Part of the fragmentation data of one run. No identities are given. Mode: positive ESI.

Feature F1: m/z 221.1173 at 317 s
idx | Product m/z | int (%)
1 | 137.0962 | 100
2 | 221.1162 | 97
3 | 161.0962 | 77
4 | 133.1013 | 48
5 | 175.1117 | 44
6 | 163.0755 | 44
7 | 121.0649 | 41
8 | 95.0859 | 38
9 | 119.0858 | 34
10 | 85.0289 | 34
11 | 161.0599 | 33
12 | 203.1061 | 32
13 | 179.1066 | 31
14 | 147.0804 | 29

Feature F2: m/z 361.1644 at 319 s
idx | Product m/z | int (%)
1 | 361.1694 | 100
2 | 255.1378 | 55
3 | 315.1599 | 49
4 | 74.0970 | 48
5 | 297.1488 | 45
6 | 241.1225 | 44
7 | 255.1016 | 44
8 | 213.1270 | 43
9 | 283.1334 | 43
10 | 199.1119 | 40
11 | 301.1427 | 38
12 | 185.0961 | 38
13 | 227.1071 | 38
14 | 171.1169 | 37

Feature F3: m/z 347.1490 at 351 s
idx | Product m/z | int (%)
1 | 347.1474 | 100
2 | 301.1439 | 55
3 | 241.1226 | 53
4 | 199.1116 | 52
5 | 227.1058 | 47
6 | 185.0962 | 41
7 | 213.1271 | 40
8 | 329.1370 | 38
9 | 269.1180 | 38
10 | 255.1383 | 38
11 | 171.1170 | 37
12 | 283.1326 | 36
13 | 157.1015 | 35
14 | 119.0854 | 32

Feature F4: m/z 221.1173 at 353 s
idx | Product m/z | int (%)
1 | 161.0962 | 100
2 | 221.1161 | 89
3 | 133.1014 | 74
4 | 175.1117 | 69
5 | 119.0857 | 50
6 | 147.1170 | 43
7 | 203.1066 | 41
8 | 105.0702 | 37
9 | 161.0600 | 36
10 | 147.0805 | 36
11 | 193.1220 | 27
12 | 179.1066 | 25
13 | 133.0648 | 22
14 | 161.1321 | 20

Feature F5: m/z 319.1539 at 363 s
idx | Product m/z | int (%)
1 | 319.1527 | 100
2 | 273.1486 | 69
3 | 259.1328 | 58
4 | 199.1120 | 57
5 | 213.1271 | 56
6 | 171.1171 | 54
7 | 157.1014 | 52
8 | 185.1330 | 50
9 | 213.0914 | 46
10 | 241.1224 | 45
11 | 185.0952 | 42
12 | 231.1381 | 41
13 | 301.1430 | 41
14 | 159.1170 | 41

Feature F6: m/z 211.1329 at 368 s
idx | Product m/z | int (%)
1 | 123.0807 | 100
2 | 211.1312 | 81
3 | 153.0911 | 74
4 | 151.1119 | 27
5 | 111.0443 | 18
6 | 125.0960 | 17
7 | 137.0961 | 16
8 | 71.0498 | 16
9 | 109.0652 | 15
10 | 151.0756 | 15
11 | 165.1276 | 14
12 | 193.1211 | 13
13 | 95.0860 | 13
14 | 107.0858 | 11

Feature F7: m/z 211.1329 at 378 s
idx | Product m/z | int (%)
1 | 211.1311 | 100
2 | 123.0807 | 49
3 | 133.1013 | 42
4 | 109.0653 | 29
5 | 153.0910 | 27
6 | 151.1119 | 27
7 | 193.1208 | 26
8 | 137.0600 | 24
9 | 105.0703 | 22
10 | 165.1271 | 22
11 | 119.0857 | 21
12 | 151.0753 | 19
13 | 137.0961 | 19
14 | 69.0706 | 19

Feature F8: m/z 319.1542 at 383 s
idx | Product m/z | int (%)
1 | 319.1529 | 100
2 | 171.1166 | 57
3 | 157.1016 | 57
4 | 199.1116 | 56
5 | 259.1325 | 56
6 | 241.1218 | 51
7 | 273.1483 | 49
8 | 213.1268 | 48
9 | 185.0964 | 43
10 | 145.1009 | 41
11 | 213.0897 | 39
12 | 301.1428 | 37
13 | 185.1322 | 37
14 | 255.1375 | 37

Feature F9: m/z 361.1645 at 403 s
idx | Product m/z | int (%)
1 | 361.1634 | 100
2 | 255.1375 | 45
3 | 283.1323 | 37
4 | 213.1269 | 34
5 | 199.1118 | 32
6 | 171.1164 | 32
7 | 301.1443 | 31
8 | 241.1218 | 30
9 | 297.1474 | 29
10 | 227.1436 | 28
11 | 119.0857 | 28
12 | 173.0961 | 27
13 | 195.1173 | 27
14 | 227.1078 | 27

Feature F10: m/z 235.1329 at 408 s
idx | Product m/z | int (%)
1 | 235.1318 | 100
2 | 175.1118 | 91
3 | 175.0756 | 70
4 | 189.1274 | 56
5 | 151.0754 | 54
6 | 217.1225 | 52
7 | 161.0965 | 50
8 | 119.0859 | 48
9 | 147.0806 | 47
10 | 133.1013 | 47
11 | 147.1168 | 45
12 | 105.0703 | 35
13 | 203.1065 | 35
14 | 171.1171 | 32

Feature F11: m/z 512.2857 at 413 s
idx | Product m/z | int (%)
1 | 74.0971 | 100
2 | 57.0706 | 10
3 | 181.1216 | 10
4 | 512.2855 | 7
5 | 283.1700 | 5
6 | 225.1113 | 5
7 | 135.0805 | 4
8 | 373.2000 | 4
9 | 311.1640 | 4
10 | 345.2066 | 4
11 | 109.1016 | 3
12 | 123.0801 | 3
13 | 199.1116 | 3
14 | 173.0965 | 3

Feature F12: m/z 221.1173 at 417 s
idx | Product m/z | int (%)
1 | 221.1158 | 100
2 | 165.0547 | 63
3 | 161.0962 | 61
4 | 203.1068 | 58
5 | 133.1013 | 46
6 | 119.0858 | 45
7 | 175.1117 | 37
8 | 137.0597 | 32
9 | 161.0598 | 31
10 | 189.0908 | 31
11 | 105.0701 | 31
12 | 188.0834 | 31
13 | 147.1167 | 31
14 | 83.0496 | 25

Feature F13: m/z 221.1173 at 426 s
idx | Product m/z | int (%)
1 | 161.0963 | 100
2 | 133.1014 | 67
3 | 221.1159 | 62
4 | 119.0859 | 51
5 | 161.0600 | 42
6 | 69.0341 | 40
7 | 105.0703 | 36
8 | 147.0807 | 26
9 | 175.1118 | 26
10 | 133.0650 | 25
11 | 203.1062 | 25
12 | 161.1326 | 24
13 | 147.1172 | 23
14 | 179.1069 | 22

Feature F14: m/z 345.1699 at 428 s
idx | Product m/z | int (%)
1 | 345.1685 | 100
2 | 285.1479 | 43
3 | 299.1640 | 42
4 | 327.1583 | 32
5 | 225.1281 | 29
6 | 267.1380 | 29
7 | 239.1433 | 28
8 | 211.1129 | 27
9 | 119.0862 | 27
10 | 183.1172 | 27
11 | 197.1329 | 26
12 | 271.1325 | 24
13 | 211.1478 | 23
14 | 271.1689 | 23

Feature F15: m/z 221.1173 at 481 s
idx | Product m/z | int (%)
1 | 221.1157 | 100
2 | 161.0962 | 64
3 | 133.1011 | 40
4 | 119.0859 | 33
5 | 161.1322 | 33
6 | 189.0911 | 32
7 | 147.1168 | 30
8 | 179.1062 | 30
9 | 105.0703 | 26
10 | 147.0804 | 22
11 | 175.1118 | 21
12 | 175.1483 | 19
13 | 203.1063 | 19
14 | 121.1012 | 16

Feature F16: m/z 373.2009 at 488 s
idx | Product m/z | int (%)
1 | 373.1992 | 100
2 | 74.0970 | 18
3 | 220.8458 | 16
4 | 119.0857 | 15
5 | 225.1268 | 15
6 | 105.0703 | 15
7 | 107.0858 | 14
8 | 185.0965 | 14
9 | 147.1170 | 13
10 | 121.1012 | 13
11 | 327.1951 | 12
12 | 313.1788 | 12
13 | 93.0708 | 12
14 | 171.1167 | 12

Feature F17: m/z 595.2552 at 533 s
idx | Product m/z | int (%)
1 | 267.1127 | 100
2 | 241.1335 | 25
3 | 212.1079 | 21
4 | 285.1227 | 17
5 | 239.1181 | 17
6 | 74.0969 | 17
7 | 254.1048 | 16
8 | 284.1154 | 8
9 | 313.1180 | 3
10 | 75.1003 | 3
11 | 162.0549 | 3
12 | 595.2534 | 2
13 | 427.2030 | 2
14 | 316.2976 | 2

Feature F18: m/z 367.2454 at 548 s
idx | Product m/z | int (%)
1 | 367.2463 | 100
2 | 74.0971 | 14
3 | 219.1821 | 13
4 | 133.1018 | 10
5 | 95.0862 | 8
6 | 105.0703 | 7
7 | 107.0862 | 7
8 | 121.1016 | 7
9 | 307.1686 | 7
10 | 119.0859 | 7
11 | 344.1171 | 6
12 | 81.0704 | 6
13 | 157.1010 | 6
14 | 149.0959 | 6

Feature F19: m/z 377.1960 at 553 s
idx | Product m/z | int (%)
1 | 377.1935 | 100
2 | 218.2471 | 28
3 | 74.0969 | 21
4 | 119.0857 | 19
5 | 107.0858 | 19
6 | 105.0703 | 16
7 | 81.0702 | 15
8 | 147.0803 | 15
9 | 123.0805 | 14
10 | 345.1684 | 14
11 | 135.0806 | 13
12 | 93.0703 | 13
13 | 121.0656 | 13
14 | 69.0705 | 13

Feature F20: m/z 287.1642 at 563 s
idx | Product m/z | int (%)
1 | 287.1632 | 100
2 | 227.1436 | 39
3 | 213.1272 | 36
4 | 199.1124 | 35
5 | 171.1163 | 31
6 | 227.1063 | 30
7 | 185.1329 | 30
8 | 145.1014 | 27
9 | 157.1018 | 27
10 | 159.1162 | 26
11 | 269.1524 | 26
12 | 143.0852 | 25
13 | 255.1376 | 24
14 | 199.1476 | 23

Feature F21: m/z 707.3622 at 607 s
idx | Product m/z | int (%)
1 | 707.3636 | 100
2 | 587.4113 | 24
3 | 218.0844 | 12
4 | 74.0970 | 9
5 | 303.3189 | 5
6 | 210.2321 | 3
7 | 346.7750 | 3
8 | 631.2609 | 3
9 | 59.0024 | 3
10 | 484.7463 | 3

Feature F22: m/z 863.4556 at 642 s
idx | Product m/z | int (%)
1 | 863.4557 | 100
2 | 216.7923 | 13
3 | 395.2168 | 11
4 | 693.3949 | 11
5 | 737.3892 | 7
6 | 303.3356 | 5
7 | 521.2875 | 5
8 | 95.9371 | 4
9 | 853.2264 | 3
10 | 74.0969 | 2
11 | 349.1646 | 2
12 | 262.8565 | 2
13 | 61.0862 | 2

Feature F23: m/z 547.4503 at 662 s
idx | Product m/z | int (%)
1 | 74.0970 | 100
2 | 303.3179 | 13
3 | 57.0707 | 11
4 | 387.4439 | 7
5 | 402.8291 | 5

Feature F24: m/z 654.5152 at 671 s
idx | Product m/z | int (%)
1 | 74.0971 | 100
2 | 171.1379 | 40
3 | 303.3171 | 21
4 | 57.0707 | 12
5 | 283.2911 | 7
6 | 610.2822 | 6

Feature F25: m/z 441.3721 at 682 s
idx | Product m/z | int (%)
1 | 74.0970 | 100
2 | 57.0706 | 10
3 | 303.3155 | 8
4 | 338.8712 | 6
5 | 102.8903 | 5
6 | 433.3755 | 5
7 | 433.2293 | 4
8 | 305.3168 | 4

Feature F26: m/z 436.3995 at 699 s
idx | Product m/z | int (%)
1 | 74.0971 | 100
2 | 57.0704 | 10
3 | 70.0885 | 5
4 | 134.8251 | 5

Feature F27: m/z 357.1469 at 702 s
idx | Product m/z | int (%)
1 | 357.1465 | 100
2 | 216.9322 | 34
3 | 303.3242 | 12
4 | 164.8090 | 5
5 | 215.8749 | 5

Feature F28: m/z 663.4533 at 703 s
idx | Product m/z | int (%)
1 | 495.2658 | 100
2 | 439.2032 | 66
3 | 383.1403 | 47
4 | 327.0779 | 37
5 | 551.3284 | 32
6 | 57.0706 | 21
7 | 607.3895 | 9
8 | 55.0281 | 4
9 | 251.0473 | 3
10 | 663.4553 | 3
11 | 74.0971 | 2
12 | 147.1164 | 2

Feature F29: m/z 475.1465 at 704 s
idx | Product m/z | int (%)
1 | 475.1453 | 100
2 | 74.0970 | 20
3 | 460.1240 | 11
4 | 445.0982 | 5
5 | 383.0794 | 5
6 | 288.0711 | 4
7 | 356.7473 | 4
8 | 126.1287 | 4

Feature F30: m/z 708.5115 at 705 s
idx | Product m/z | int (%)
1 | 495.2664 | 100
2 | 439.2034 | 62
3 | 551.3277 | 55
4 | 383.1403 | 45
5 | 607.3905 | 37
6 | 327.0762 | 21
7 | 74.0970 | 18
8 | 57.0707 | 17
9 | 663.4528 | 7
10 | 303.3423 | 5
11 | 482.3642 | 4
12 | 555.6253 | 4
13 | 691.6534 | 4
14 | 263.2366 | 3

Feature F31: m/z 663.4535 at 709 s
idx | Product m/z | int (%)
1 | 495.2658 | 100
2 | 439.2034 | 64
3 | 383.1405 | 50
4 | 327.0779 | 41
5 | 551.3279 | 40
6 | 57.0706 | 22
7 | 607.3914 | 10
8 | 74.0968 | 7
9 | 663.4537 | 7
10 | 55.0285 | 4
11 | 495.1826 | 4
12 | 439.1358 | 3
13 | 551.2383 | 3
14 | 147.1161 | 3

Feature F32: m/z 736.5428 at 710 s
idx | Product m/z | int (%)
1 | 74.0970 | 100
2 | 57.0706 | 12
3 | 495.2662 | 10
4 | 439.2029 | 7
5 | 551.3292 | 6
6 | 607.3926 | 4
7 | 383.1405 | 4

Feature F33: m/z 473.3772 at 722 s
idx | Product m/z | int (%)
1 | 74.0970 | 100
2 | 57.0706 | 7
3 | 223.9244 | 3
4 | 396.9896 | 2

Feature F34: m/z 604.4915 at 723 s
idx | Product m/z | int (%)
1 | 604.4915 | 100
2 | 217.8620 | 23
3 | 74.0968 | 18
4 | 303.3399 | 8
5 | 362.2660 | 8
6 | 435.0919 | 5
7 | 269.7123 | 5
8 | 232.2092 | 5
9 | 348.2498 | 5
10 | 386.4373 | 5
11 | 57.9555 | 5
12 | 86.0303 | 4
13 | 171.9206 | 4

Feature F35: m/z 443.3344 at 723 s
idx | Product m/z | int (%)
1 | 443.3357 | 100
2 | 185.0303 | 15
3 | 217.8060 | 13
4 | 217.7805 | 8
5 | 74.0969 | 6
6 | 243.1213 | 4
7 | 239.8419 | 4
8 | 87.9987 | 4
9 | 66.0555 | 3

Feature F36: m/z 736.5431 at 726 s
idx | Product m/z | int (%)
1 | 74.0971 | 100
2 | 357.1461 | 14
3 | 57.0707 | 13
4 | 495.2610 | 8
5 | 383.1413 | 8
6 | 551.3260 | 7
7 | 439.2059 | 7
8 | 54.9043 | 4
9 | 502.6067 | 4
10 | 85.8773 | 3

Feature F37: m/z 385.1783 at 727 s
idx | Product m/z | int (%)
1 | 385.1807 | 100
2 | 74.0969 | 25
3 | 303.3159 | 14
4 | 215.0671 | 7
5 | 303.3489 | 7
6 | 59.9101 | 6
7 | 300.1532 | 6
8 | 74.9163 | 5
9 | 128.1382 | 5

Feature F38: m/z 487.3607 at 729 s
idx | Product m/z | int (%)
1 | 487.3627 | 100
2 | 74.0971 | 37
3 | 217.7843 | 19
4 | 217.8107 | 7
5 | 303.3336 | 6
6 | 67.0809 | 4

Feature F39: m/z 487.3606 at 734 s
idx | Product m/z | int (%)
1 | 487.3614 | 100
2 | 74.0969 | 35
3 | 221.2820 | 11
4 | 57.0707 | 8
5 | 426.0288 | 5
6 | 156.1127 | 5

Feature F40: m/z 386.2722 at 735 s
idx | Product m/z | int (%)
1 | 74.0970 | 100
2 | 219.0445 | 17
3 | 57.0706 | 15

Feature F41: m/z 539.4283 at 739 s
idx | Product m/z | int (%)
1 | 539.4281 | 100
2 | 74.0971 | 12
3 | 419.2243 | 8
4 | 150.0209 | 4
5 | 92.0072 | 4
6 | 89.9006 | 4
7 | 182.8694 | 4

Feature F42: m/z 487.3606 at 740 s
idx | Product m/z | int (%)
1 | 487.3617 | 100
2 | 74.0971 | 26
3 | 218.4501 | 16
4 | 145.3333 | 5
5 | 457.5316 | 5
6 | 94.4356 | 4
7 | 51.1585 | 4
8 | 76.4090 | 4
9 | 54.1502 | 4
10 | 148.5528 | 4

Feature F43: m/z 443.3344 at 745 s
idx | Product m/z | int (%)
1 | 443.3362 | 100
2 | 218.1586 | 14
3 | 185.0303 | 11
4 | 171.0158 | 5
5 | 303.3167 | 3
6 | 54.9878 | 3
7 | 75.0892 | 2

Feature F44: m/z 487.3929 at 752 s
idx | Product m/z | int (%)
1 | 74.0972 | 100
2 | 303.3284 | 18
3 | 239.1057 | 14
4 | 222.8884 | 13
5 | 55.0016 | 13

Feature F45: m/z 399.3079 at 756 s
idx | Product m/z | int (%)
1 | 399.3105 | 100
2 | 74.0971 | 10
3 | 377.7508 | 6
4 | 303.3200 | 5
5 | 130.1313 | 5

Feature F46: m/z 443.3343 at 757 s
idx | Product m/z | int (%)
1 | 443.3352 | 100
2 | 185.0300 | 15
3 | 218.2194 | 12
4 | 74.0970 | 7
5 | 303.3390 | 5
6 | 113.9076 | 4
7 | 52.8959 | 4
8 | 68.0312 | 4

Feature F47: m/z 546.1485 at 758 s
idx | Product m/z | int (%)
1 | 371.1625 | 100
2 | 74.0970 | 13
3 | 412.1905 | 7
4 | 129.9879 | 5
5 | 300.8802 | 3
6 | 421.9888 | 3
7 | 76.9722 | 3
8 | 57.8998 | 3

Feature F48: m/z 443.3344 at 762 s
idx | Product m/z | int (%)
1 | 443.3363 | 100
2 | 216.9115 | 12
3 | 185.0302 | 10
4 | 216.8848 | 9
5 | 74.0971 | 7
6 | 303.3138 | 4
7 | 303.3474 | 4
8 | 171.0147 | 4
9 | 90.9866 | 3
10 | 261.1320 | 3
11 | 112.1177 | 3
12 | 294.2460 | 3

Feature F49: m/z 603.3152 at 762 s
idx | Product m/z | int (%)
1 | 603.3148 | 100
2 | 483.3646 | 16
3 | 303.3316 | 10
4 | 142.9391 | 5
5 | 67.0333 | 4
6 | 329.6845 | 4
7 | 259.2748 | 4
8 | 85.0200 | 4

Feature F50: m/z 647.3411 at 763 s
idx | Product m/z | int (%)
1 | 647.3413 | 100
2 | 527.3915 | 20
3 | 216.8273 | 14
4 | 216.8009 | 5
5 | 303.3165 | 5
6 | 71.9252 | 4
7 | 265.1041 | 3
8 | 65.9005 | 2
9 | 215.0661 | 2
10 | 104.9684 | 2

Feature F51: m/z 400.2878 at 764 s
idx | Product m/z | int (%)
1 | 74.0971 | 100
2 | 57.0707 | 16
3 | 108.0930 | 4

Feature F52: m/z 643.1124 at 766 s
idx | Product m/z | int (%)
1 | 371.1627 | 100
2 | 439.1511 | 12
3 | 90.9771 | 11
4 | 303.3182 | 4
5 | 412.1893 | 4
6 | 158.9645 | 3
7 | 74.0970 | 2

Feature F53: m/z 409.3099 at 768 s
idx | Product m/z | int (%)
1 | 57.0706 | 100
2 | 409.3098 | 35
3 | 241.1221 | 17
4 | 353.2467 | 15
5 | 247.2051 | 14
6 | 217.8589 | 9
7 | 297.1846 | 8
8 | 281.1891 | 6
9 | 309.2192 | 5
10 | 381.3122 | 5
11 | 303.3356 | 5
12 | 341.1155 | 5
13 | 296.2111 | 5
14 | 233.1539 | 4

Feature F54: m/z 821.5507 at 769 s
idx | Product m/z | int (%)
1 | 349.1808 | 100
2 | 74.0971 | 34
3 | 390.2054 | 14
4 | 349.1364 | 9
5 | 367.1912 | 7
6 | 96.9552 | 5
7 | 184.8144 | 5
8 | 68.9470 | 4

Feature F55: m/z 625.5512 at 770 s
idx | Product m/z | int (%)
1 | 74.0970 | 100
2 | 57.0706 | 14
3 | 90.0555 | 11
4 | 130.0479 | 3

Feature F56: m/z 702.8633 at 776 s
idx | Product m/z | int (%)
1 | 226.9516 | 100
2 | 90.9771 | 75
3 | 158.9642 | 68
4 | 371.1639 | 8
5 | 235.9816 | 7
6 | 74.0975 | 7
7 | 517.8664 | 7
8 | 66.0885 | 7
9 | 481.2139 | 6
10 | 327.6810 | 6
11 | 254.0918 | 5

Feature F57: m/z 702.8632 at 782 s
idx | Product m/z | int (%)
1 | 226.9517 | 100
2 | 158.9642 | 76
3 | 90.9772 | 66
4 | 635.3041 | 14
5 | 371.1600 | 10
6 | 362.9237 | 8
7 | 148.1844 | 5
8 | 310.6660 | 5

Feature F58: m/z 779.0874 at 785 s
idx | Product m/z | int (%)
1 | 371.1628 | 100
2 | 439.1485 | 21
3 | 90.9770 | 11
4 | 371.2159 | 6
5 | 507.1390 | 6
6 | 158.9635 | 4
7 | 151.9714 | 3
8 | 362.8784 | 3
9 | 105.0135 | 3

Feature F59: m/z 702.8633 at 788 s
idx | Product m/z | int (%)
1 | 226.9516 | 100
2 | 90.9772 | 61
3 | 158.9640 | 53
4 | 217.0751 | 23
5 | 303.3201 | 8
6 | 102.0547 | 6
7 | 371.1629 | 6
8 | 217.0505 | 5
9 | 89.0604 | 5
10 | 312.6751 | 4
11 | 71.0862 | 4
12 | 358.3416 | 4
13 | 252.7413 | 4
14 | 57.0707 | 4

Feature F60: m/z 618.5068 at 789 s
idx | Product m/z | int (%)
1 | 618.5062 | 100
2 | 217.8066 | 17
3 | 362.2690 | 12
4 | 217.7808 | 12
5 | 70.0621 | 5

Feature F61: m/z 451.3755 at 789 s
idx | Product m/z | int (%)
1 | 451.3750 | 100
2 | 74.0971 | 21
3 | 303.3339 | 14
4 | 362.3917 | 7
5 | 62.9826 | 6
6 | 212.9054 | 6
7 | 51.9891 | 6
8 | 53.9413 | 6

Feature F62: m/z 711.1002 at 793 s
idx | Product m/z | int (%)
1 | 371.1627 | 100
2 | 439.1502 | 27
3 | 217.8528 | 11
4 | 90.9776 | 9
5 | 547.4324 | 5
6 | 303.3194 | 4
7 | 412.1896 | 3
8 | 158.9636 | 3
9 | 199.9156 | 2
10 | 129.8275 | 2

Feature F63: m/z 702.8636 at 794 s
idx | Product m/z | int (%)
1 | 226.9515 | 100
2 | 90.9772 | 66
3 | 158.9643 | 56
4 | 216.9379 | 11
5 | 216.9637 | 10
6 | 371.1608 | 6
7 | 303.3265 | 6
8 | 362.9276 | 5
9 | 105.0011 | 4
10 | 566.7505 | 4
11 | 71.0860 | 3
12 | 89.0597 | 3
13 | 133.0856 | 3
14 | 144.0532 | 3

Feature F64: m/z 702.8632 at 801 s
idx | Product m/z | int (%)
1 | 226.9514 | 100
2 | 90.9772 | 75
3 | 158.9641 | 58
4 | 362.9244 | 6
5 | 106.9968 | 5
6 | 57.0704 | 4
7 | 371.1664 | 4
8 | 85.1015 | 4
9 | 427.4906 | 3
10 | 127.9140 | 3
11 | 71.0859 | 3
12 | 74.0966 | 3
13 | 75.0494 | 3

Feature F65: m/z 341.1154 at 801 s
idx | Product m/z | int (%)
1 | 341.1152 | 100
2 | 219.1313 | 12
3 | 64.9781 | 5
4 | 283.8568 | 4
5 | 124.8479 | 4
6 | 121.1629 | 4
7 | 60.9767 | 3

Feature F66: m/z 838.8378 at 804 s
idx | Product m/z | int (%)
1 | 226.9514 | 100
2 | 90.9771 | 49
3 | 158.9639 | 39
4 | 362.9265 | 16
5 | 371.4269 | 4
6 | 597.7979 | 4
7 | 72.9406 | 4
8 | 69.9936 | 3

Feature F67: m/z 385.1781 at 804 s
idx | Product m/z | int (%)
1 | 385.1770 | 100
2 | 54.9170 | 6
3 | 63.0032 | 5
4 | 183.2095 | 5

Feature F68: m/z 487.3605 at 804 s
idx | Product m/z | int (%)
1 | 487.3616 | 100
2 | 74.0969 | 18
3 | 303.3357 | 12
4 | 105.0481 | 5
5 | 105.1229 | 4
6 | 106.9395 | 4

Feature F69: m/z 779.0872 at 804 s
idx | Product m/z | int (%)
1 | 371.1626 | 100
2 | 439.1471 | 27
3 | 90.9774 | 10
4 | 364.7596 | 5
5 | 468.1595 | 5
6 | 507.1328 | 5
7 | 154.9132 | 5
8 | 510.5189 | 4
9 | 307.7665 | 4
10 | 160.9006 | 4
11 | 444.6769 | 4
12 | 117.0457 | 4

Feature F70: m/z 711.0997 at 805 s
idx | Product m/z | int (%)
1 | 371.1630 | 100
2 | 439.1519 | 22
3 | 216.9881 | 11
4 | 217.0146 | 8
5 | 90.9770 | 7
6 | 412.1901 | 5
7 | 158.9641 | 4
8 | 476.8014 | 3
9 | 303.3120 | 3
10 | 147.9293 | 3
11 | 85.0375 | 3

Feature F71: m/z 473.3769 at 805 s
idx | Product m/z | int (%)
1 | 74.0970 | 100
2 | 218.0620 | 13
3 | 303.3295 | 5
4 | 57.0706 | 4

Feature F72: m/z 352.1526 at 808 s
idx | Product m/z | int (%)
1 | 311.1265 | 100
2 | 142.9387 | 87
3 | 352.1516 | 5
4 | 236.7739 | 2

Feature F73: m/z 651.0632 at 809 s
idx | Product m/z | int (%)
1 | 311.1263 | 100
2 | 379.1131 | 21
3 | 90.9771 | 19
4 | 142.9384 | 18
5 | 218.0990 | 10
6 | 158.9644 | 7
7 | 74.0970 | 5
8 | 226.9507 | 4
9 | 447.0986 | 4
10 | 303.3313 | 3
11 | 576.2509 | 2
12 | 352.1521 | 2

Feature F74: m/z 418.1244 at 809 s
idx | Product m/z | int (%)
1 | 311.1263 | 100
2 | 142.9386 | 54
3 | 129.9875 | 21
4 | 62.9823 | 17
5 | 352.1553 | 5
6 | 225.0282 | 4
7 | 340.7576 | 2
8 | 120.0014 | 2

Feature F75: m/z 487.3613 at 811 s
idx | Product m/z | int (%)
1 | 487.3618 | 100
2 | 312.1303 | 27
3 | 142.9389 | 13
4 | 74.0970 | 13
5 | 303.3307 | 11
6 | 129.9870 | 7
7 | 62.9824 | 6
8 | 311.1281 | 6
9 | 58.0165 | 5
10 | 64.9781 | 4
11 | 228.0231 | 4
12 | 67.0563 | 4
13 | 85.9982 | 4
14 | 73.0935 | 4

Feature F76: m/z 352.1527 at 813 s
idx | Product m/z | int (%)
1 | 311.1263 | 100
2 | 142.9386 | 90
3 | 216.7924 | 14
4 | 216.7651 | 11
5 | 352.1503 | 8
6 | 303.3456 | 6
7 | 303.3076 | 5
8 | 199.0874 | 4
9 | 227.8059 | 4
10 | 121.9597 | 4
11 | 189.8285 | 3
12 | 73.9815 | 3
13 | 241.1019 | 3

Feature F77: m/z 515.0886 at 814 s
idx | Product m/z | int (%)
1 | 311.1263 | 100
2 | 142.9386 | 23
3 | 90.9770 | 11
4 | 379.1118 | 7
5 | 352.1513 | 4
6 | 330.9218 | 3
7 | 434.2187 | 3
8 | 277.2006 | 3

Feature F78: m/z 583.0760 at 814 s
idx | Product m/z | int (%)
1 | 311.1259 | 100
2 | 217.9765 | 24
3 | 90.9772 | 24
4 | 142.9387 | 21
5 | 379.1148 | 15
6 | 303.3233 | 8
7 | 74.0970 | 8
8 | 158.9652 | 6
9 | 568.9213 | 5
10 | 176.9683 | 5
11 | 344.0251 | 5
12 | 52.9588 | 4
13 | 296.6843 | 4
14 | 52.0668 | 4

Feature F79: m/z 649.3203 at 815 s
idx | Product m/z | int (%)
1 | 649.3221 | 100
2 | 529.3727 | 24
3 | 216.8177 | 9
4 | 216.7913 | 7
5 | 303.3220 | 4
6 | 142.9390 | 3
7 | 148.8720 | 2
8 | 61.0852 | 2

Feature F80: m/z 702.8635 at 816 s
idx | Product m/z | int (%)
1 | 226.9515 | 100
2 | 90.9771 | 90
3 | 158.9639 | 65
4 | 362.9271 | 6
5 | 225.0198 | 5
6 | 74.0968 | 5
7 | 236.0885 | 4
8 | 89.0602 | 4
9 | 119.8565 | 4
10 | 106.9965 | 3
11 | 350.1865 | 3
12 | 131.1201 | 3

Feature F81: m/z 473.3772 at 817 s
idx | Product m/z | int (%)
1 | 74.0971 | 100
2 | 218.0690 | 18
3 | 218.0441 | 9
4 | 142.9380 | 7
5 | 359.9949 | 6
6 | 82.9831 | 6
7 | 456.2195 | 6
8 | 102.9062 | 5

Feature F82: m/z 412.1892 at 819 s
idx | Product m/z | int (%)
1 | 371.1631 | 100
2 | 219.8095 | 16
3 | 129.9875 | 16
4 | 74.0969 | 8
5 | 197.1552 | 6
6 | 94.9520 | 6
7 | 303.3326 | 6
8 | 219.9172 | 5

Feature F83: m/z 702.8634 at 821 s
idx | Product m/z | int (%)
1 | 226.9515 | 100
2 | 90.9772 | 66
3 | 158.9641 | 63
4 | 303.3303 | 6
5 | 226.9261 | 5
6 | 362.9258 | 4
7 | 273.8767 | 3
8 | 200.9594 | 3
9 | 229.7446 | 3
10 | 112.9339 | 2

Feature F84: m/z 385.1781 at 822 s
idx | Product m/z | int (%)
1 | 385.1779 | 100
2 | 303.3086 | 11
3 | 333.6963 | 6
4 | 275.7529 | 5
5 | 198.8450 | 5

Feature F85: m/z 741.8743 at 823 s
idx | Product m/z | int (%)
1 | 265.9625 | 100
2 | 129.9877 | 90
3 | 90.9771 | 73
4 | 226.9516 | 67
5 | 158.9641 | 55
6 | 197.9742 | 24
7 | 303.3293 | 18
8 | 62.9823 | 12
9 | 596.1205 | 7
10 | 91.8613 | 7
11 | 74.0965 | 7
12 | 220.7468 | 7
13 | 663.6312 | 6
14 | 173.8758 | 6

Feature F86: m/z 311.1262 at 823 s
idx | Product m/z | int (%)
1 | 142.9385 | 100
2 | 311.1264 | 52
3 | 303.3263 | 8
4 | 113.8745 | 5
5 | 94.0979 | 5

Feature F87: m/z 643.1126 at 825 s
idx | Product m/z | int (%)
1 | 371.1625 | 100
2 | 439.1493 | 11
3 | 90.9771 | 11
4 | 74.0970 | 9
5 | 158.9646 | 4
6 | 412.1884 | 4
7 | 571.7227 | 3
8 | 633.6655 | 3
9 | 255.9632 | 3
10 | 132.9116 | 3
11 | 371.1204 | 2

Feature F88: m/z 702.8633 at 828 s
idx | Product m/z | int (%)
1 | 226.9516 | 100
2 | 90.9771 | 79
3 | 158.9642 | 63
4 | 226.9260 | 6
5 | 362.9268 | 5
6 | 294.9389 | 4
7 | 547.3752 | 4
8 | 303.9909 | 3
9 | 272.2406 | 3
10 | 235.1115 | 3

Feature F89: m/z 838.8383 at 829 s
idx | Product m/z | int (%)
1 | 226.9518 | 100
2 | 90.9772 | 55
3 | 158.9639 | 51
4 | 362.9271 | 15
5 | 294.9373 | 8
6 | 303.3192 | 7
7 | 430.9064 | 6
8 | 287.7622 | 5
9 | 393.0627 | 5
10 | 81.8664 | 4
11 | 138.1301 | 4

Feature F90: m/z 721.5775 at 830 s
idx | Product m/z | int (%)
1 | 397.2743 | 100
2 | 371.1628 | 25
3 | 721.5814 | 25
4 | 218.0492 | 22
5 | 343.1320 | 9
6 | 129.9874 | 7
7 | 303.3337 | 7
8 | 703.6210 | 4
9 | 252.0692 | 4
10 | 120.0754 | 4

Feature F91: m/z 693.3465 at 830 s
idx | Product m/z | int (%)
1 | 693.3472 | 100
2 | 573.3990 | 25
3 | 218.1519 | 11
4 | 77.0369 | 5
5 | 303.3271 | 4
6 | 142.9389 | 3
7 | 195.1790 | 2
8 | 164.9297 | 2

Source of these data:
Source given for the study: environmental samples
Instrument: Q Exactive HF
Preparation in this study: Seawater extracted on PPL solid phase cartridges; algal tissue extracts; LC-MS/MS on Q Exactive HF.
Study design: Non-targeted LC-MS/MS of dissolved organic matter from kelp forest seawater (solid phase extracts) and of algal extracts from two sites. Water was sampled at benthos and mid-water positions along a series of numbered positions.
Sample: extract: PPL solid phase extraction; material: seawater dissolved organic matter; setting: kelp forest site 1; water position: Mid_water
Data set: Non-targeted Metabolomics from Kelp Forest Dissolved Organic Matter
